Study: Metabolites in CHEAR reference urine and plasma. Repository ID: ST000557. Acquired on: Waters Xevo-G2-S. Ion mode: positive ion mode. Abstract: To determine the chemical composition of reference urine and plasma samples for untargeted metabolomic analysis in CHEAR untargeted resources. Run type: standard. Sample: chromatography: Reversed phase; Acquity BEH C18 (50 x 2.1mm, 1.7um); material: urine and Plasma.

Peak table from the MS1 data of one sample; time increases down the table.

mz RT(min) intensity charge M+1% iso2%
664.436 1.29 1.3e2 - - -
610.584 1.29 1.1e2 - - -
182.983 1.31 6.7e2 - - -
285.916 1.31 3.9e2 - - -
158.189 1.31 2.5e2 - - -
252.070 1.31 2.3e2 - - -
124.081 1.31 1.9e2 - - -
145.988 1.31 1.8e2 - - -
458.436 1.31 1.8e2 - - -
764.587 1.31 9.8e1 - - -
74.095 1.33 4.5e2 - - -
284.333 1.33 3.4e2 - - -
557.286 1.33 2.3e2 - - -
423.257 1.33 1.9e2 - - -
235.125 1.33 1.4e2 - - -
349.182 1.33 1.3e2 - - -
242.285 1.33 1.3e2 - - -
176.950 1.33 1.1e2 - - -
431.389 1.34 1.9e2 - - -
590.414 1.34 1.9e2 - - -
168.962 1.34 1.4e2 - - -
472.355 1.34 1.0e2 - - -
332.338 1.36 3.9e2 - - -
310.305 1.36 2.8e2 - - -
304.310 1.36 1.8e2 - - -
199.186 1.36 1.6e2 - - -
714.492 1.36 7.8e1 - - -
638.649 1.38 3.6e2 - - -
663.457 1.38 2.2e2 - - -
395.236 1.38 2.1e2 - - -
538.581 1.38 1.5e2 - - -
714.458 1.38 1.4e2 - - -
280.106 1.38 1.4e2 - - -
239.158 1.38 1.4e2 - - -
300.196 1.38 1.4e2 - - -
169.169 1.38 1.3e2 - - -
332.331 1.39 4.9e2 - - -
430.388 1.39 3.5e2 - - -
509.508 1.39 3.0e2 - - -
397.217 1.39 2.4e2 - - -
457.409 1.39 2.1e2 - - -
658.405 1.39 2.0e2 - - -
179.133 1.39 1.7e2 - - -
372.278 1.39 1.5e2 - - -
114.093 1.39 8.9e1 - - -
556.288 1.41 6.1e2 - - -
339.359 1.41 4.4e2 - - -
430.405 1.41 3.6e2 - - -
639.654 1.41 3.4e2 - - -
557.274 1.41 2.7e2 - - -
420.340 1.41 2.3e2 - - -
426.221 1.41 2.0e2 - - -
321.314 1.41 1.7e2 - - -
188.980 1.41 1.4e2 - - -
425.277 1.41 1.1e2 - - -
284.347 1.41 9.5e1 - - -
282.277 1.43 5.9e2 1 26 -
142.992 1.43 3.9e2 - - -
340.350 1.43 1.5e2 - - -
133.062 1.43 1.4e2 - - -
764.571 1.43 1.1e2 - - -
566.567 1.44 5.3e2 - - -
565.539 1.44 4.2e2 - - -
457.461 1.44 1.8e2 - - -
172.150 1.44 1.3e2 - - -
428.339 1.46 3.6e2 - - -
538.563 1.46 3.0e2 - - -
406.326 1.46 2.7e2 - - -
551.511 1.46 2.5e2 - - -
390.284 1.46 2.0e2 - - -
663.436 1.46 1.5e2 - - -
395.220 1.48 5.0e2 - - -
182.985 1.48 3.6e2 - - -
756.636 1.48 1.6e2 - - -
501.423 1.48 1.1e2 - - -
145.982 1.50 4.5e2 - - -
140.983 1.50 2.4e2 - - -
556.252 1.50 2.3e2 - - -
143.974 1.50 2.1e2 - - -
103.962 1.51 4.6e2 - - -
385.349 1.51 4.1e2 - - -
423.243 1.51 3.1e2 - - -
639.664 1.51 2.2e2 - - -
143.962 1.51 1.9e2 - - -
147.927 1.53 7.1e2 - - -
207.172 1.53 4.0e2 - - -
132.033 1.53 3.6e2 - - -
406.342 1.53 2.3e2 - - -
593.608 1.53 1.8e2 - - -
167.157 1.55 5.4e2 - - -
132.525 1.55 5.1e2 - - -
522.597 1.55 4.0e2 - - -
458.444 1.55 3.6e2 - - -
142.980 1.55 2.5e2 - - -
566.566 1.56 7.3e2 - - -
188.958 1.56 6.5e2 - - -
179.143 1.56 5.9e2 - - -
190.957 1.56 5.7e2 - - -
165.127 1.56 3.9e2 - - -
151.112 1.56 2.7e2 - - -
310.317 1.56 2.5e2 - - -
559.519 1.56 2.5e2 - - -
310.303 1.56 2.1e2 - - -
539.548 1.56 2.1e2 - - -
263.236 1.56 2.0e2 - - -
229.135 1.56 2.0e2 - - -
203.933 1.56 1.8e2 - - -
384.339 1.58 7.4e2 - - -
638.661 1.58 6.5e2 - - -
143.981 1.58 6.2e2 - - -
151.106 1.58 3.5e2 - - -
246.957 1.58 3.4e2 - - -
174.961 1.58 3.3e2 - - -
420.322 1.58 2.4e2 - - -
639.678 1.58 2.3e2 - - -
137.094 1.58 1.9e2 - - -
243.884 1.58 1.7e2 - - -
286.924 1.60 4.7e2 - - -
688.493 1.60 3.8e2 - - -
566.598 1.60 3.7e2 - - -
124.086 1.60 3.7e2 - - -
611.649 1.60 3.5e2 - - -
638.670 1.60 3.4e2 - - -
716.527 1.60 3.1e2 - - -
167.149 1.60 2.6e2 - - -
224.119 1.60 2.4e2 - - -
118.125 1.60 2.0e2 - - -
142.990 1.62 7.0e2 - - -
123.079 1.62 5.8e2 - - -
182.982 1.62 5.7e2 - - -
582.618 1.62 3.2e2 - - -
150.126 1.62 2.8e2 - - -
539.541 1.62 2.5e2 - - -
112.519 1.62 2.3e2 - - -
372.260 1.62 2.3e2 - - -
137.987 1.62 2.2e2 - - -
664.451 1.62 1.9e2 - - -
491.817 1.62 1.3e2 - - -
141.137 1.64 5.9e2 - - -
158.184 1.64 4.4e2 - - -
737.554 1.64 4.1e2 - - -
736.540 1.64 3.8e2 - - -
235.136 1.64 3.3e2 - - -
210.185 1.64 3.2e2 - - -
145.989 1.64 3.0e2 - - -
429.430 1.64 3.0e2 - - -
105.950 1.64 2.6e2 - - -
111.519 1.64 2.3e2 - - -
556.253 1.64 1.9e2 - - -
476.398 1.64 1.8e2 - - -
611.621 1.65 5.0e2 - - -
638.645 1.65 4.1e2 - - -
736.566 1.65 3.6e2 - - -
223.988 1.65 3.4e2 - - -
420.329 1.65 3.1e2 - - -
418.313 1.65 2.8e2 - - -
449.833 1.65 2.4e2 - - -
123.085 1.65 1.8e2 - - -
395.211 1.65 1.5e2 - - -
583.606 1.67 3.6e2 - - -
124.090 1.67 3.5e2 - - -
579.542 1.67 3.4e2 - - -
449.812 1.67 3.2e2 - - -
228.193 1.67 3.1e2 - - -
388.258 1.67 2.8e2 - - -
385.355 1.67 2.5e2 - - -
311.071 1.67 2.4e2 - - -
495.850 1.67 1.9e2 - - -
418.332 1.67 1.5e2 - - -
404.819 1.69 5.8e2 - - -
448.371 1.69 4.5e2 - - -
149.084 1.69 3.8e2 - - -
565.539 1.69 3.1e2 - - -
128.145 1.69 2.9e2 - - -
492.851 1.69 2.5e2 - - -
472.361 1.69 2.1e2 - - -
430.392 1.69 2.0e2 - - -
500.364 1.69 1.9e2 - - -
764.584 1.69 1.7e2 - - -
765.586 1.69 1.6e2 - - -
139.127 1.70 6.3e2 - - -
195.121 1.70 4.9e2 - - -
490.810 1.70 4.2e2 - - -
104.106 1.70 3.9e2 - - -
490.839 1.70 3.7e2 - - -
124.082 1.70 3.4e2 - - -
224.137 1.70 3.0e2 - - -
496.809 1.70 2.8e2 - - -
582.558 1.70 2.6e2 - - -
380.334 1.70 2.4e2 - - -
193.160 1.70 1.7e2 - - -
508.827 1.70 1.5e2 - - -
408.367 1.70 9.9e1 - - -
240.172 1.72 2.1e2 - - -
136.068 1.72 1.9e2 - - -
550.610 1.72 1.8e2 - - -
339.325 1.72 1.5e2 - - -
139.123 1.74 7.2e2 - - -
230.245 1.74 6.4e2 - - -
240.178 1.74 5.7e2 - - -
